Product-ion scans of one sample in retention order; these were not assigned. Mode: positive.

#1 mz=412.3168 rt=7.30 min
|Ion m/z|relative abundance|
|-----|-----|
|154.1537|1000|
|155.1563|204|
|180.0978|695|
|194.1126|276|
|238.0495|320|
|240.1200|242|
|252.1712|322|
|267.2400|390|
|306.2777|279|
|308.2916|260|

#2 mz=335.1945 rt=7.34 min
|Ion m/z|relative abundance|
|-----|-----|
|138.0493|372|
|148.1068|267|
|178.1180|203|
|194.1134|214|
|221.1240|184|
|235.1409|204|
|261.1931|216|
|279.1315|235|
|307.1992|1000|
|335.1951|550|

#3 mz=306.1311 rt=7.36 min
|Ion m/z|relative abundance|
|-----|-----|
|138.1221|701|
|151.1178|47|
|158.0908|47|
|165.1334|1000|
|186.0867|43|
|213.0503|49|
|237.1940|51|
|242.2437|57|
|260.1037|43|
|283.1987|627|

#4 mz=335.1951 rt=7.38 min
|Ion m/z|relative abundance|
|-----|-----|
|148.1068|338|
|165.0601|204|
|166.1177|175|
|176.1018|236|
|221.1245|206|
|261.1934|198|
|279.1319|225|
|307.1997|1000|
|308.2035|204|
|335.1950|622|

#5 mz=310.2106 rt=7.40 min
|Ion m/z|relative abundance|
|-----|-----|
|124.1062|288|
|138.1218|670|
|151.1175|939|
|154.1537|619|
|165.1334|1000|
|166.1369|191|
|200.1603|612|
|238.1403|278|
|240.1565|167|
|283.1989|720|

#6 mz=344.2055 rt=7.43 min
|Ion m/z|relative abundance|
|-----|-----|
|182.1123|124|
|200.1239|103|
|213.1078|81|
|234.1445|90|
|238.1768|603|
|240.2286|1000|
|241.2312|101|
|248.1605|82|
|266.1719|109|
|308.2939|195|

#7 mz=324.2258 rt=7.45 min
|Ion m/z|relative abundance|
|-----|-----|
|138.1217|1000|
|148.1058|407|
|165.0607|479|
|165.1328|807|
|201.0424|340|
|221.1252|384|
|265.1184|372|
|279.1330|383|
|293.1822|766|
|297.2149|767|

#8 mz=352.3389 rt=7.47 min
|Ion m/z|relative abundance|
|-----|-----|
|148.1065|345|
|162.0863|400|
|165.0624|384|
|176.1022|384|
|194.0928|409|
|194.1120|1000|
|207.1080|353|
|237.1196|760|
|240.0976|736|
|275.1989|489|

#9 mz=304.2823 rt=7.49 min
|Ion m/z|relative abundance|
|-----|-----|
|256.2604|1000|
|257.2640|171|
|286.2724|41|
|304.2825|107|

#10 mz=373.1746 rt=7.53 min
|Ion m/z|relative abundance|
|-----|-----|
|121.0592|224|
|214.0814|819|
|221.1237|803|
|222.1282|241|
|228.0987|246|
|314.1188|357|
|341.1845|948|
|342.1884|809|
|369.1801|1000|
|370.1846|467|

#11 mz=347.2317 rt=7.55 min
|Ion m/z|relative abundance|
|-----|-----|
|154.1537|436|
|155.1569|59|
|188.1387|33|
|200.1600|1000|
|201.1630|151|

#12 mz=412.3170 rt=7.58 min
|Ion m/z|relative abundance|
|-----|-----|
|140.1380|81|
|154.1537|1000|
|169.9967|132|
|212.0454|99|
|226.0506|95|
|253.2239|152|
|267.2394|354|
|268.1300|87|
|268.2431|133|
|289.1899|78|

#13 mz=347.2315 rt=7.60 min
|Ion m/z|relative abundance|
|-----|-----|
|120.0757|39|
|154.1537|423|
|155.1565|44|
|200.1600|1000|
|201.1632|147|

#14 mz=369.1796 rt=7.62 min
|Ion m/z|relative abundance|
|-----|-----|
|148.1063|137|
|165.0608|178|
|176.1024|127|
|221.1254|363|
|222.0589|539|
|295.1781|124|
|313.1159|294|
|341.1843|1000|
|342.1882|197|
|369.1800|721|

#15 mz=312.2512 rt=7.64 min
|Ion m/z|relative abundance|
|-----|-----|
|119.0795|136|
|131.0795|136|
|133.0955|192|
|147.1112|183|
|149.0905|148|
|151.1067|176|
|165.1219|1000|
|252.1349|676|
|253.1391|148|
|277.2135|411|

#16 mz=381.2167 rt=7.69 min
|Ion m/z|relative abundance|
|-----|-----|
|120.0747|131|
|188.1391|228|
|190.0812|238|
|194.1121|234|
|196.0149|135|
|234.1456|1000|
|236.1600|244|
|254.1130|114|
|279.1325|131|
|336.2481|174|

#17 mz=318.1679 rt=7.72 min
|Ion m/z|relative abundance|
|-----|-----|
|184.0709|388|
|185.0786|390|
|186.0868|683|
|200.1025|734|
|226.1187|1000|
|239.1263|424|
|257.1376|365|
|285.1342|528|
|286.1410|435|
|318.1679|417|

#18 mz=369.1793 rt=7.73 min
|Ion m/z|relative abundance|
|-----|-----|
|164.0528|222|
|182.0912|247|
|194.0647|178|
|222.0590|1000|
|250.1273|418|
|255.1091|227|
|278.1241|260|
|313.1173|224|
|341.1841|737|
|369.1797|790|

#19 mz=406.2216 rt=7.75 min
|Ion m/z|relative abundance|
|-----|-----|
|164.0526|204|
|169.9974|181|
|193.0924|431|
|240.0771|184|
|254.0943|186|
|284.1101|229|
|300.1570|1000|
|314.1729|604|
|375.1700|223|
|403.1648|187|

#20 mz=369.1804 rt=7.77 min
|Ion m/z|relative abundance|
|-----|-----|
|164.0529|207|
|182.0918|250|
|194.0633|212|
|222.0598|1000|
|250.1280|354|
|255.1099|210|
|278.1235|247|
|341.1847|909|
|342.1874|203|
|369.1797|898|

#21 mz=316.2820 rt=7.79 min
|Ion m/z|relative abundance|
|-----|-----|
|133.0947|381|
|147.1119|334|
|149.1264|339|
|151.1048|394|
|154.1539|531|
|180.1422|499|
|200.1595|1000|
|219.1701|596|
|220.1300|345|
|270.2775|448|

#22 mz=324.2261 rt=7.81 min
|Ion m/z|relative abundance|
|-----|-----|
|138.1220|708|
|139.1258|57|
|154.1546|36|
|165.1334|1000|
|166.1363|81|
|251.2095|40|
|279.0908|42|
|297.2146|663|
|298.2172|94|

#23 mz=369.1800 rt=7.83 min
|Ion m/z|relative abundance|
|-----|-----|
|164.0526|178|
|182.0912|277|
|210.0870|256|
|222.0594|1000|
|250.1275|349|
|255.1102|177|
|278.1236|213|
|313.1157|170|
|341.1841|595|
|369.1792|708|

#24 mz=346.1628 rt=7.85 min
|Ion m/z|relative abundance|
|-----|-----|
|186.0862|203|
|230.0769|172|
|240.1357|144|
|240.2282|123|
|245.1007|110|
|271.1173|146|
|282.1474|185|
|286.1412|1000|
|287.1444|178|
|346.1625|146|

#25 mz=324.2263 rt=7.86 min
|Ion m/z|relative abundance|
|-----|-----|
|138.1223|375|
|154.1535|246|
|161.1267|122|
|165.1333|1000|
|166.1371|116|
|179.1383|87|
|181.1647|225|
|247.2027|81|
|297.2142|607|
|298.2165|107|

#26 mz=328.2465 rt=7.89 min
|Ion m/z|relative abundance|
|-----|-----|
|121.0959|344|
|131.0797|272|
|138.1237|250|
|149.1266|280|
|154.1537|1000|
|167.1403|284|
|181.1649|309|
|195.1339|260|
|236.1605|257|
|277.2137|333|

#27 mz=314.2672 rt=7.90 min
|Ion m/z|relative abundance|
|-----|-----|
|133.0956|234|
|135.1119|236|
|147.1113|310|
|155.1006|248|
|169.1187|312|
|179.1393|417|
|195.1340|272|
|209.1134|1000|
|219.1701|382|
|255.2289|518|

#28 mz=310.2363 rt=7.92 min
|Ion m/z|relative abundance|
|-----|-----|
|131.0803|462|
|133.0957|500|
|145.0950|569|
|165.1221|589|
|169.1172|766|
|179.1378|724|
|195.1346|462|
|209.1123|1000|
|247.2015|688|
|275.1969|991|

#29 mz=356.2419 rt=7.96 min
|Ion m/z|relative abundance|
|-----|-----|
|133.0961|437|
|155.0998|502|
|163.1431|423|
|165.1242|435|
|245.2222|423|
|247.2029|662|
|255.2283|1000|
|275.1990|914|
|277.2133|476|
|293.2095|880|

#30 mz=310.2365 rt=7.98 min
|Ion m/z|relative abundance|
|-----|-----|
|147.1120|359|
|149.0900|330|
|165.1223|339|
|180.0967|900|
|193.1550|599|
|194.1132|452|
|194.1493|499|
|236.1603|1000|
|247.2018|356|
|293.2089|404|

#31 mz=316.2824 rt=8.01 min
|Ion m/z|relative abundance|
|-----|-----|
|119.0800|219|
|121.0965|277|
|133.0964|246|
|135.1114|289|
|169.1179|195|
|180.0969|262|
|184.0704|195|
|219.1704|227|
|255.2292|1000|
|298.3083|286|

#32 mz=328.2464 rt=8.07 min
|Ion m/z|relative abundance|
|-----|-----|
|133.0952|643|
|149.0898|680|
|153.1221|784|
|163.1076|574|
|165.1220|903|
|179.1387|1000|
|181.1176|918|
|186.0864|630|
|195.1337|667|
|198.0867|545|

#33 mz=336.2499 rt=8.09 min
|Ion m/z|relative abundance|
|-----|-----|
|148.1063|230|
|165.0610|725|
|176.1017|260|
|193.1285|278|
|221.1246|712|
|261.1926|362|
|279.1314|638|
|307.1999|1000|
|308.2011|215|
|333.1877|232|

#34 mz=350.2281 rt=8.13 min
|Ion m/z|relative abundance|
|-----|-----|
|154.1546|213|
|200.1606|672|
|201.1607|227|
|206.1118|271|
|218.0883|1000|
|234.1051|562|
|238.1514|235|
|248.1218|357|
|270.0976|213|
|348.2143|199|

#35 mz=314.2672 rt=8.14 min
|Ion m/z|relative abundance|
|-----|-----|
|119.0805|494|
|123.1120|429|
|133.0957|581|
|135.1107|573|
|147.1113|1000|
|155.1014|576|
|161.1274|522|
|254.2817|876|
|255.2292|769|
|298.3084|876|

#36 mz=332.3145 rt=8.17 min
|Ion m/z|relative abundance|
|-----|-----|
|165.0617|30|
|221.1246|54|
|279.1311|39|
|284.2923|1000|
|285.2963|200|
|307.1991|102|
|314.3038|54|
|332.3143|153|

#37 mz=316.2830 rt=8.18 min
|Ion m/z|relative abundance|
|-----|-----|
|121.0955|400|
|135.0749|282|
|147.1113|280|
|155.1020|350|
|219.1701|635|
|243.0873|303|
|254.2811|337|
|255.2292|473|
|271.0831|1000|
|298.3096|896|

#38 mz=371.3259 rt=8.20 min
|Ion m/z|relative abundance|
|-----|-----|
|164.0529|86|
|211.2014|41|
|222.0594|42|
|250.1285|77|
|255.1097|79|
|268.2609|1000|
|269.2644|153|
|295.1783|42|
|341.1844|107|
|369.1802|89|

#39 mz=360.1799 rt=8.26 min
|Ion m/z|relative abundance|
|-----|-----|
|135.1113|659|
|141.0851|1000|
|155.1011|667|
|158.1125|757|
|200.1394|628|
|243.2078|649|
|261.2193|714|
|293.2098|742|
|300.1589|738|
|316.2219|667|

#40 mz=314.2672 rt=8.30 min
|Ion m/z|relative abundance|
|-----|-----|
|121.0952|563|
|135.1114|561|
|145.0957|1000|
|147.1117|658|
|155.1013|576|
|169.1172|638|
|179.1382|565|
|202.0822|556|
|219.1705|849|
|255.2289|927|

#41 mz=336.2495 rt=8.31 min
|Ion m/z|relative abundance|
|-----|-----|
|154.1528|203|
|155.1025|587|
|156.0979|218|
|221.1261|253|
|237.0271|218|
|275.1374|439|
|284.2922|419|
|293.1451|561|
|307.1992|1000|
|336.2499|756|

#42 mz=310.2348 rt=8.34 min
|Ion m/z|relative abundance|
|-----|-----|
|119.0812|239|
|133.0947|291|
|135.1104|269|
|149.0913|257|
|151.1062|337|
|159.0146|1000|
|193.1169|558|
|195.1335|340|
|247.2016|564|
|293.2093|375|

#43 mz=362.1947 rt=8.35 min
|Ion m/z|relative abundance|
|-----|-----|
|155.1026|182|
|214.0821|323|
|216.0971|169|
|228.0976|1000|
|242.1499|457|
|256.1680|268|
|266.1503|176|
|284.1617|784|
|316.2207|162|
|318.2377|196|

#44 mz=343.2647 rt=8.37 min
|Ion m/z|relative abundance|
|-----|-----|
|121.0946|271|
|135.1110|223|
|139.0688|250|
|154.1532|228|
|155.1019|313|
|204.9316|187|
|240.2298|428|
|241.2331|203|
|250.1772|184|
|296.2917|1000|

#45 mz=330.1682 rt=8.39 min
|Ion m/z|relative abundance|
|-----|-----|
|180.0972|120|
|186.0863|181|
|194.1132|548|
|208.1653|147|
|222.1813|123|
|228.0981|881|
|229.1016|142|
|250.1769|504|
|284.1618|1000|
|285.1658|184|

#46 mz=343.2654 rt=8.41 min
|Ion m/z|relative abundance|
|-----|-----|
|135.1116|131|
|138.0852|164|
|139.0699|187|
|147.1109|123|
|155.1015|191|
|156.0965|155|
|240.2282|408|
|255.2291|99|
|296.2925|1000|
|297.2948|123|

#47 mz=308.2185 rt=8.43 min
|Ion m/z|relative abundance|
|-----|-----|
|159.0156|244|
|163.1064|562|
|165.0854|256|
|165.1222|453|
|177.1223|136|
|181.1174|483|
|247.2022|1000|
|248.2055|255|
|275.1982|296|
|293.2087|129|

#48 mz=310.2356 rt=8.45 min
|Ion m/z|relative abundance|
|-----|-----|
|145.0952|275|
|159.0156|394|
|163.1064|574|
|165.0854|242|
|165.1222|445|
|179.1017|383|
|181.1178|654|
|247.2022|1000|
|248.2048|341|
|275.1991|357|

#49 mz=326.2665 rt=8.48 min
|Ion m/z|relative abundance|
|-----|-----|
|133.0949|516|
|147.1116|589|
|149.0911|539|
|167.0540|459|
|167.1492|459|
|169.1169|465|
|179.1383|1000|
|181.1160|476|
|194.1124|844|
|250.1758|959|

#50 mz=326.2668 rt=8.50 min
|Ion m/z|relative abundance|
|-----|-----|
|133.0949|514|
|135.1107|438|
|147.1112|520|
|161.1282|437|
|167.0548|1000|
|179.1385|556|
|194.1138|436|
|228.0971|530|
|250.1775|404|
|280.1421|707|

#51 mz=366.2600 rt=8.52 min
|Ion m/z|relative abundance|
|-----|-----|
|152.1010|183|
|194.1115|414|
|251.1506|190|
|268.2631|410|
|280.1486|204|
|293.1086|195|
|318.2378|296|
|320.2529|1000|
|321.2593|205|
|324.3224|220|

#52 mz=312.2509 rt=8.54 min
|Ion m/z|relative abundance|
|-----|-----|
|135.1108|69|
|145.0952|72|
|147.1110|87|
|149.0908|176|
|159.0149|123|
|163.1064|109|
|179.1379|162|
|247.2021|1000|
|248.2059|182|
|275.1987|85|

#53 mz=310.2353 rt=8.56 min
|Ion m/z|relative abundance|
|-----|-----|
|145.0956|59|
|149.0905|171|
|159.0155|47|
|163.1068|63|
|179.1379|120|
|191.1015|49|
|229.1908|47|
|247.2023|1000|
|248.2056|203|
|275.1989|60|

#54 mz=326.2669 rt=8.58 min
|Ion m/z|relative abundance|
|-----|-----|
|119.0793|717|
|121.0952|635|
|133.0956|789|
|135.0747|631|
|147.1115|1000|
|154.1182|562|
|175.1435|569|
|179.1375|690|
|245.2228|719|
|247.2027|924|

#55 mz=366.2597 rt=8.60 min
|Ion m/z|relative abundance|
|-----|-----|
|194.1110|506|
|234.0627|427|
|250.0833|511|
|251.0667|367|
|265.1059|222|
|268.2616|217|
|308.2931|223|
|318.2394|268|
|320.2536|1000|
|324.3247|571|

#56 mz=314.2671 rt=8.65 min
|Ion m/z|relative abundance|
|-----|-----|
|121.0959|521|
|149.0895|446|
|155.1024|336|
|159.0149|857|
|179.1375|442|
|183.1333|512|
|219.1704|328|
|247.2020|1000|
|248.2046|931|
|255.2284|523|

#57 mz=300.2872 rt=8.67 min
|Ion m/z|relative abundance|
|-----|-----|
|169.1179|68|
|169.8993|53|
|172.8584|71|
|189.8602|107|
|212.2326|93|
|248.9857|54|
|265.0168|105|
|282.2762|96|
|283.2603|1000|
|284.2645|139|

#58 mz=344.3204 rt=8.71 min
|Ion m/z|relative abundance|
|-----|-----|
|133.0948|30|
|135.1105|35|
|147.1115|64|
|163.1428|33|
|240.2289|53|
|245.2222|43|
|283.2604|1000|
|284.2641|191|
|285.2669|32|
|326.3400|43|

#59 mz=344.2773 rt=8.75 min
|Ion m/z|relative abundance|
|-----|-----|
|245.2230|587|
|246.2263|101|
|253.2495|122|
|263.2342|918|
|264.2376|196|
|280.2610|1000|
|281.2454|506|
|282.2487|92|
|298.2717|361|
|299.2559|164|

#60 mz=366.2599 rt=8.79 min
|Ion m/z|relative abundance|
|-----|-----|
|178.9584|32|
|194.1100|60|
|196.9701|49|
|310.3108|37|
|320.2539|1000|
|321.2578|186|
|324.3259|117|
|366.2611|117|

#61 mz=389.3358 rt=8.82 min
|Ion m/z|relative abundance|
|-----|-----|
|130.0809|51|
|149.0181|137|
|169.0697|52|
|180.9763|57|
|263.2350|70|
|283.2605|1000|
|284.2632|160|
|329.1974|107|
|333.1214|135|
|368.3140|55|

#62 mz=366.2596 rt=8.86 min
|Ion m/z|relative abundance|
|-----|-----|
|178.9596|79|
|180.9752|107|
|194.1113|101|
|196.9702|104|
|268.2630|79|
|318.2403|72|
|320.2536|1000|
|321.2578|168|
|324.3235|203|
|366.2584|136|

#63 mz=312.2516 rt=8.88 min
|Ion m/z|relative abundance|
|-----|-----|
|121.0955|128|
|135.0747|119|
|147.1119|159|
|159.1116|124|
|165.1220|293|
|169.1176|122|
|179.1378|245|
|247.2020|1000|
|248.2048|299|
|275.1973|124|

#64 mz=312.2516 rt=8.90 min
|Ion m/z|relative abundance|
|-----|-----|
|125.0917|136|
|133.0957|150|
|149.0899|263|
|159.0155|142|
|169.1176|173|
|179.1367|328|
|183.1339|237|
|247.2027|1000|
|248.2065|165|
|293.2077|133|

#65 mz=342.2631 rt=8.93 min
|Ion m/z|relative abundance|
|-----|-----|
|227.1712|175|
|245.2230|507|
|261.2183|322|
|263.2339|781|
|279.2293|632|
|280.2611|1000|
|281.2442|344|
|296.2553|276|
|298.2716|285|
|340.3556|172|

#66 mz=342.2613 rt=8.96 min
|Ion m/z|relative abundance|
|-----|-----|
|135.1112|471|
|147.1107|346|
|161.1276|464|
|181.1643|1000|
|227.1718|778|
|240.2288|881|
|245.2227|487|
|261.2186|319|
|283.2624|874|
|340.3562|540|

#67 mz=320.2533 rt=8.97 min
|Ion m/z|relative abundance|
|-----|-----|
|185.8885|451|
|191.0804|437|
|219.1709|701|
|232.1062|356|
|234.0880|671|
|235.0716|1000|
|249.0873|398|
|255.2269|417|
|276.1326|394|
|306.1093|521|

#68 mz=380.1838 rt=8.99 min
|Ion m/z|relative abundance|
|-----|-----|
|137.1013|315|
|194.0921|277|
|227.1976|272|
|236.0745|1000|
|264.1443|520|
|275.1374|339|
|293.1413|317|
|327.1315|272|
|332.2172|416|
|355.2011|792|

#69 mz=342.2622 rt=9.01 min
|Ion m/z|relative abundance|
|-----|-----|
|121.0956|525|
|135.1109|1000|
|149.1270|515|
|159.1118|430|
|181.1638|689|
|227.1716|904|
|240.2285|531|
|243.2077|470|
|283.2608|617|
|340.3558|458|

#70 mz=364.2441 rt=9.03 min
|Ion m/z|relative abundance|
|-----|-----|
|121.0968|87|
|194.1109|209|
|199.1630|73|
|203.1755|79|
|318.2387|755|
|319.2401|176|
|320.2531|373|
|321.2563|97|
|324.3245|1000|
|364.2454|636|

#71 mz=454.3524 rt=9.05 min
|Ion m/z|relative abundance|
|-----|-----|
|140.0642|727|
|155.1016|638|
|156.0971|1000|
|170.1123|613|
|217.1900|552|
|239.0560|556|
|263.1941|651|
|263.2321|800|
|310.3071|765|
|452.4827|717|

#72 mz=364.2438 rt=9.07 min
|Ion m/z|relative abundance|
|-----|-----|
|194.1103|34|
|318.2386|155|
|320.2552|131|
|324.3241|1000|
|364.2438|59|

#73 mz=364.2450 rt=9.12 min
|Ion m/z|relative abundance|
|-----|-----|
|318.2374|215|
|319.2410|58|
|320.2542|134|
|321.2578|60|
|324.3246|1000|
|364.2437|195|

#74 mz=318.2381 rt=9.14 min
|Ion m/z|relative abundance|
|-----|-----|
|140.9820|314|
|155.1027|251|
|169.1152|257|
|172.8580|228|
|190.8691|283|
|219.1700|1000|
|255.2297|798|
|256.2326|316|
|256.2598|219|
|290.1271|278|

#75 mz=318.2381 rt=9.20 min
|Ion m/z|relative abundance|
|-----|-----|
|137.0910|200|
|151.1056|212|
|154.9964|222|
|155.9895|571|
|166.9995|231|
|170.0069|237|
|183.9963|200|
|219.1706|432|
|255.2286|1000|
|318.2372|913|

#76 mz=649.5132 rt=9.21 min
|Ion m/z|relative abundance|
|-----|-----|
|151.0916|59|
|165.1074|50|
|220.1266|825|
|221.1305|94|
|318.2383|341|
|319.2418|119|
|334.2326|126|
|336.2492|1000|
|337.2528|207|
|352.2437|52|

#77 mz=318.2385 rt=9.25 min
|Ion m/z|relative abundance|
|-----|-----|
|116.0658|293|
|135.1105|308|
|149.1284|221|
|155.1014|856|
|170.0059|417|
|172.0700|244|
|219.1717|290|
|240.1344|202|
|255.2296|1000|
|318.2386|203|

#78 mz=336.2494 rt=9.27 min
|Ion m/z|relative abundance|
|-----|-----|
|150.0825|57|
|168.1323|58|
|179.1371|98|
|193.1537|79|
|206.1111|132|
|220.1271|1000|
|221.1301|172|
|261.2177|63|
|278.2448|218|
|295.2726|130|

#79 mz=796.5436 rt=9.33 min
|Ion m/z|relative abundance|
|-----|-----|
|133.0805|254|
|177.1073|370|
|233.1857|328|
|277.2146|561|
|278.2171|249|
|279.2274|249|
|296.2579|270|
|318.2388|1000|
|386.1526|261|
|537.4877|260|

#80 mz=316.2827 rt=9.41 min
|Ion m/z|relative abundance|
|-----|-----|
|123.1118|50|
|133.0948|35|
|135.1109|48|
|155.1013|39|
|219.1704|80|
|254.2448|84|
|255.2289|1000|
|256.2317|168|
|298.2717|333|
|299.2743|65|

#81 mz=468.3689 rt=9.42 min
|Ion m/z|relative abundance|
|-----|-----|
|155.1015|253|
|170.1124|321|
|172.1289|202|
|245.2238|278|
|247.2393|244|
|263.2343|227|
|279.2280|195|
|282.2771|1000|
|283.2803|186|
|296.2558|192|

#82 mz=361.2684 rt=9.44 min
|Ion m/z|relative abundance|
|-----|-----|
|133.0953|501|
|135.1107|410|
|137.0904|377|
|155.1005|620|
|163.1448|466|
|187.1443|383|
|194.1092|503|
|219.2077|491|
|318.2368|1000|
|320.2559|860|

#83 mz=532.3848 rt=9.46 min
|Ion m/z|relative abundance|
|-----|-----|
|133.0803|283|
|165.0863|375|
|220.1275|260|
|233.1863|705|
|242.1713|261|
|270.2411|292|
|277.2137|1000|
|278.2182|207|
|318.2382|815|
|403.2347|231|

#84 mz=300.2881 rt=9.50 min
|Ion m/z|relative abundance|
|-----|-----|
|121.0961|1000|
|122.0988|334|
|123.1103|320|
|135.1110|854|
|136.1142|366|
|149.1271|813|
|153.1225|431|
|167.1390|361|
|169.1175|970|
|240.2653|822|

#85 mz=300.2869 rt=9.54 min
|Ion m/z|relative abundance|
|-----|-----|
|121.0961|169|
|133.0956|109|
|135.1111|256|
|139.1068|95|
|149.1273|178|
|153.1218|123|
|155.1375|116|
|169.1174|1000|
|170.1208|565|
|240.2659|214|

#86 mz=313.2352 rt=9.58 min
|Ion m/z|relative abundance|
|-----|-----|
|155.1002|343|
|169.1183|273|
|186.0869|919|
|198.0877|799|
|202.1182|320|
|212.1025|390|
|214.1197|247|
|247.2029|1000|
|254.1514|504|
|255.2288|545|

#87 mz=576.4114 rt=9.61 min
|Ion m/z|relative abundance|
|-----|-----|
|233.1858|392|
|277.2137|1000|
|279.0912|808|
|279.2281|733|
|283.2592|403|
|291.2286|358|
|296.2570|356|
|318.2387|903|
|336.2520|364|
|351.1832|433|

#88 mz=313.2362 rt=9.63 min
|Ion m/z|relative abundance|
|-----|-----|
|145.0944|191|
|147.1116|285|
|161.1286|264|
|165.1229|287|
|169.1169|176|
|179.1380|257|
|247.2020|1000|
|248.2048|178|
|255.2286|383|
|293.1697|182|

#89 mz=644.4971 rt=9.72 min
|Ion m/z|relative abundance|
|-----|-----|
|133.0802|150|
|177.1075|133|
|206.1111|82|
|318.2383|1000|
|319.2416|208|
|320.2537|156|
|332.2187|113|
|334.2338|176|
|336.2484|219|
|350.2290|144|

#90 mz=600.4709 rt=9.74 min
|Ion m/z|relative abundance|
|-----|-----|
|133.0805|629|
|177.1076|570|
|215.1241|856|
|221.1331|166|
|290.2081|129|
|311.2920|1000|
|312.2964|289|
|318.2390|609|
|319.2411|120|
|415.2527|390|

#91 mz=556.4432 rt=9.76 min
|Ion m/z|relative abundance|
|-----|-----|
|133.0800|1000|
|134.0834|132|
|177.1070|633|
|201.1077|289|
|270.2394|153|
|311.2936|361|
|318.2379|139|
|327.2007|142|
|340.3199|372|
|371.2271|581|

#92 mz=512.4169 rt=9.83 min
|Ion m/z|relative abundance|
|-----|-----|
|177.1079|235|
|215.9733|325|
|238.1015|310|
|263.2340|312|
|280.2627|292|
|318.2384|213|
|327.1992|234|
|508.5462|1000|
|509.5500|887|
|510.5523|193|

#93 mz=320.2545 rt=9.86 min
|Ion m/z|relative abundance|
|-----|-----|
|155.1013|542|
|172.1287|408|
|172.8575|276|
|185.8875|344|
|190.9288|456|
|217.8556|355|
|219.1710|1000|
|235.8487|419|
|256.2315|458|
|318.2393|406|

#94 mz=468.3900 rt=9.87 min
|Ion m/z|relative abundance|
|-----|-----|
|152.1019|178|
|155.1015|291|
|170.1126|1000|
|171.1165|149|
|172.1283|264|
|245.2245|214|
|263.2336|262|
|279.2303|197|
|280.2606|200|
|296.2570|189|

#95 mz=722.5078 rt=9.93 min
|Ion m/z|relative abundance|
|-----|-----|
|133.0804|186|
|177.1071|537|
|247.2019|382|
|273.2182|146|
|291.2293|1000|
|292.2321|222|
|318.2386|256|
|349.1692|176|
|378.2230|137|
|537.4894|373|

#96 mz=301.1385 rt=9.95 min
|Ion m/z|relative abundance|
|-----|-----|
|133.0966|596|
|165.9719|721|
|169.1170|487|
|172.8561|608|
|184.1362|451|
|189.8603|1000|
|190.8662|668|
|192.8676|438|
|212.2323|468|
|247.0730|774|

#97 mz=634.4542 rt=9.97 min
|Ion m/z|relative abundance|
|-----|-----|
|133.0799|261|
|177.1075|210|
|209.1127|117|
|247.2022|481|
|291.2294|854|
|292.2326|248|
|318.2383|1000|
|319.2418|284|
|320.2538|130|
|336.2489|204|

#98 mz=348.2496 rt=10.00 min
|Ion m/z|relative abundance|
|-----|-----|
|172.8570|112|
|227.1956|204|
|236.1208|145|
|245.0588|116|
|247.0749|1000|
|248.0765|183|
|265.0861|160|
|291.0657|573|
|292.0681|169|
|302.2445|195|

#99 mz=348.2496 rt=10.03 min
|Ion m/z|relative abundance|
|-----|-----|
|137.1016|168|
|227.1968|210|
|236.1226|153|
|247.0746|1000|
|248.0751|167|
|265.0852|171|
|291.0660|614|
|292.0700|185|
|302.2447|419|
|309.0784|176|

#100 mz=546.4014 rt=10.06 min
|Ion m/z|relative abundance|
|-----|-----|
|133.0805|328|
|165.0863|288|
|177.1077|228|
|209.1138|229|
|247.2021|807|
|248.2053|172|
|291.2296|1000|
|292.2329|214|
|302.2427|167|
|403.2329|125|

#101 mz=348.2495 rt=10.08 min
|Ion m/z|relative abundance|
|-----|-----|
|147.1113|296|
|155.1014|383|
|161.1256|257|
|227.1965|344|
|236.1223|378|
|247.0742|1000|
|283.2611|317|
|284.2656|254|
|291.0652|797|
|302.2426|640|

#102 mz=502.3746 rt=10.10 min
|Ion m/z|relative abundance|
|-----|-----|
|165.0856|235|
|209.1130|128|
|247.2026|383|
|256.2603|116|
|266.2817|431|
|267.2845|103|
|268.2974|1000|
|291.2295|404|
|292.2325|103|
|359.2050|111|

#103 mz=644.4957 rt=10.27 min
|Ion m/z|relative abundance|
|-----|-----|
|133.0804|81|
|177.1071|75|
|280.2613|48|
|302.2426|130|
|318.2383|1000|
|319.2417|180|
|320.2525|52|
|334.2333|43|
|336.2490|44|
|350.2294|43|

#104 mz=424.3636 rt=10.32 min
|Ion m/z|relative abundance|
|-----|-----|
|133.0801|32|
|172.1281|38|
|177.1069|45|
|239.1453|1000|
|240.1487|104|
|324.3246|43|
|407.3359|111|
|408.3407|33|
|422.3226|41|

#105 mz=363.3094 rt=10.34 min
|Ion m/z|relative abundance|
|-----|-----|
|153.0860|130|
|154.1166|136|
|154.9964|149|
|194.1108|165|
|258.0882|138|
|318.2382|355|
|320.2526|1000|
|321.2577|260|
|360.3631|153|
|361.2665|123|

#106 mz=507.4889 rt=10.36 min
|Ion m/z|relative abundance|
|-----|-----|
|219.2067|313|
|237.2177|281|
|239.2334|64|
|254.2446|1000|
|255.2477|167|
|256.2598|99|
|266.2816|161|
|268.2971|717|
|269.3003|141|
|504.5143|67|

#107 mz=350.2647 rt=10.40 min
|Ion m/z|relative abundance|
|-----|-----|
|137.1018|300|
|150.0836|310|
|155.1012|1000|
|172.1284|330|
|194.1096|759|
|195.1133|237|
|206.1112|205|
|236.1230|312|
|248.1212|231|
|299.7837|223|

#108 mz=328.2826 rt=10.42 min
|Ion m/z|relative abundance|
|-----|-----|
|121.0960|603|
|135.1109|1000|
|149.1270|808|
|163.1427|492|
|215.8854|497|
|240.2650|977|
|247.2388|784|
|265.2494|733|
|282.2767|954|
|326.3763|561|

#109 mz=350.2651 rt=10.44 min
|Ion m/z|relative abundance|
|-----|-----|
|137.1020|668|
|155.1016|541|
|170.0057|501|
|194.1100|1000|
|219.8568|439|
|227.1971|567|
|236.1212|996|
|289.7918|486|
|299.7851|442|
|304.2611|580|

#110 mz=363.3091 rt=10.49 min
|Ion m/z|relative abundance|
|-----|-----|
|145.0965|117|
|149.1258|108|
|155.9906|107|
|170.0026|108|
|194.1103|169|
|241.2115|182|
|280.1493|124|
|318.2381|427|
|320.2551|1000|
|321.2583|213|

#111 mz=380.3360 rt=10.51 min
|Ion m/z|relative abundance|
|-----|-----|
|133.0800|654|
|137.1010|572|
|177.1079|390|
|190.0818|1000|
|190.1540|505|
|194.1099|588|
|195.1194|654|
|308.1988|351|
|332.2180|968|
|340.3553|934|

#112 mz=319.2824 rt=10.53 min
|Ion m/z|relative abundance|
|-----|-----|
|133.9237|402|
|135.9208|302|
|137.9183|261|
|170.0053|270|
|172.8573|238|
|219.1727|499|
|233.8517|385|
|255.2285|1000|
|256.2352|270|
|317.1923|214|

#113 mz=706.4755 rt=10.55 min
|Ion m/z|relative abundance|
|-----|-----|
|133.0804|655|
|177.1072|602|
|205.1034|203|
|221.1342|164|
|247.2028|511|
|291.2297|1000|
|292.2329|179|
|366.2594|249|
|563.5415|294|
|706.4741|195|

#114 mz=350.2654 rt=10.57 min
|Ion m/z|relative abundance|
|-----|-----|
|137.1022|716|
|172.8573|486|
|183.9960|484|
|194.1118|1000|
|222.1052|565|
|236.1212|908|
|247.0739|573|
|262.1385|470|
|299.7839|870|
|304.2601|592|

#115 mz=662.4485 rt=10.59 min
|Ion m/z|relative abundance|
|-----|-----|
|133.0802|492|
|177.1072|455|
|220.1261|302|
|247.2020|601|
|291.2294|1000|
|302.2431|278|
|318.2390|615|
|366.2606|324|
|495.2661|301|
|551.3301|303|

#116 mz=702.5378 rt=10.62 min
|Ion m/z|relative abundance|
|-----|-----|
|133.0803|857|
|177.1071|921|
|205.1038|263|
|221.1348|389|
|247.2020|426|
|291.2293|1000|
|366.2611|250|
|503.3087|289|
|563.5420|813|
|564.5455|327|

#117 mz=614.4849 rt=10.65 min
|Ion m/z|relative abundance|
|-----|-----|
|133.0803|719|
|165.0856|111|
|177.1073|757|
|221.1341|208|
|247.2026|357|
|291.2295|661|
|292.2325|112|
|318.2385|1000|
|319.2419|193|
|415.2540|326|

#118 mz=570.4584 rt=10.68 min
|Ion m/z|relative abundance|
|-----|-----|
|133.0804|1000|
|165.0859|171|
|177.1073|988|
|209.1133|182|
|247.2027|508|
|283.1732|184|
|284.2923|188|
|291.2297|639|
|327.1993|192|
|371.2268|499|

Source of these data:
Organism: Aspergillus fumigatus
Acquired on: impact II
Study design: Aspergillus fumigatus CBS144.89 was grown in three different media (AF6, YPD and EG:JM). The design compares metabolite profiles across media.
Medium: YPD
Strain: CBS144.89
Project: Aspergillus fumigatus CBS144.89 in different media
Keywords: Aspergillus fumigatus, Aspergillus, Aspergillus nidulans FGSC A4
